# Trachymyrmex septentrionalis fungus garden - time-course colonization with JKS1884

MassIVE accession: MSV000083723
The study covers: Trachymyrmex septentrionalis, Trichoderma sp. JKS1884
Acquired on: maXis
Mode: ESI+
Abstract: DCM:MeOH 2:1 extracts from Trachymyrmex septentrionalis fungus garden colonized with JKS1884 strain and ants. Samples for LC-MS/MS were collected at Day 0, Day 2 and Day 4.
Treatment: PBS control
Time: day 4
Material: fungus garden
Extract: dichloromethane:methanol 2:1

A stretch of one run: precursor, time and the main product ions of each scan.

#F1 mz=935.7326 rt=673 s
* 107.0869/24%
* 485.3597/42%
* 599.4926/24%
* 600.5078/24%
* 680.4915/46%
* 763.5870/24%
* 764.5815/41%
* 781.5865/56%
* 807.6068/67%
* 833.6264/67%
* 849.6641/37%
* 917.7050/26%
* 919.7335/29%
* 935.7271/100%

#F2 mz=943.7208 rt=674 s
* 181.0484/22%
* 240.0621/26%
* 253.0679/20%
* 353.1563/23%
* 377.2646/38%
* 461.3585/45%
* 533.3790/22%
* 549.3741/23%
* 671.4835/19%
* 701.4952/32%
* 837.6215/24%
* 855.6285/100%
* 856.6351/48%
* 943.7227/45%

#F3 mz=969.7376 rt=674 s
* 335.2200/18%
* 487.3754/37%
* 626.4169/18%
* 685.4640/46%
* 710.5012/18%
* 727.5110/43%
* 797.5822/21%
* 798.5908/17%
* 839.6014/43%
* 840.5963/23%
* 881.6459/100%
* 882.6562/52%
* 951.7302/21%
* 969.7299/68%

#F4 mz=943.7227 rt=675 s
* 181.0473/37%
* 253.0675/52%
* 265.1405/30%
* 377.2638/60%
* 449.2851/47%
* 461.3554/100%
* 462.3606/32%
* 505.3485/33%
* 549.3774/37%
* 589.4054/57%
* 701.4953/50%
* 855.6307/97%
* 856.6450/59%
* 943.7187/76%

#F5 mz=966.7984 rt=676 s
* 319.2251/23%
* 335.2151/24%
* 403.2772/28%
* 477.2835/19%
* 487.3747/47%
* 575.3882/20%
* 709.4969/28%
* 727.5121/40%
* 797.5833/24%
* 839.5977/45%
* 840.6039/20%
* 881.6462/100%
* 882.6520/26%
* 951.7248/31%

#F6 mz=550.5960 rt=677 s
* 267.2654/23%
* 268.2675/3%
* 282.3152/4%
* 284.3317/6%
* 296.3302/52%
* 297.3329/11%
* 300.3251/7%
* 340.4040/3%
* 356.3764/3%
* 357.3905/5%
* 534.5758/5%
* 534.6102/4%
* 548.6111/4%
* 550.5908/100%

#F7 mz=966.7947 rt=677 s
* 181.0480/37%
* 265.1398/26%
* 353.1593/29%
* 403.2831/39%
* 449.2458/25%
* 475.2999/32%
* 487.3736/35%
* 575.3875/39%
* 615.4259/37%
* 709.4649/48%
* 727.5087/31%
* 839.6022/80%
* 881.6493/100%
* 882.6470/35%

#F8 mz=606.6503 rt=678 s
* 97.1077/4%
* 282.3134/5%
* 284.3236/5%
* 296.3295/5%
* 323.3250/8%
* 328.3494/4%
* 352.3554/5%
* 352.3894/6%
* 355.3764/5%
* 590.6565/8%
* 604.4507/4%
* 604.5854/4%
* 604.6524/7%
* 606.6539/100%

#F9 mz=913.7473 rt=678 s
* 317.2062/34%
* 319.2231/35%
* 461.3571/23%
* 599.5052/50%
* 635.4585/25%
* 637.4785/39%
* 781.5895/55%
* 782.6062/35%
* 782.6476/23%
* 783.6180/100%
* 784.6156/27%
* 823.6409/23%
* 911.7143/45%
* 913.7412/59%

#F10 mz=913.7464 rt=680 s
* 319.2207/35%
* 597.4943/30%
* 599.5004/36%
* 635.4608/30%
* 637.4769/48%
* 671.5212/29%
* 742.6055/30%
* 782.6354/39%
* 783.6171/100%
* 784.6191/64%
* 823.6437/48%
* 824.6479/37%
* 911.7336/50%
* 913.7510/91%

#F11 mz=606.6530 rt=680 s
* 267.2644/11%
* 282.3157/8%
* 284.3276/11%
* 296.3258/8%
* 310.3104/4%
* 323.3246/13%
* 328.3415/4%
* 328.3646/4%
* 340.3878/7%
* 352.3396/6%
* 352.3899/19%
* 354.3721/6%
* 604.6779/11%
* 606.6498/100%

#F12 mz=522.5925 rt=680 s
* 239.2426/8%
* 269.3075/4%
* 270.3159/9%
* 282.3138/8%
* 286.3151/3%
* 298.3465/4%
* 301.3335/3%
* 310.3458/3%
* 323.3293/10%
* 356.3771/3%
* 370.3684/4%
* 519.3424/4%
* 520.5667/10%
* 522.5940/100%
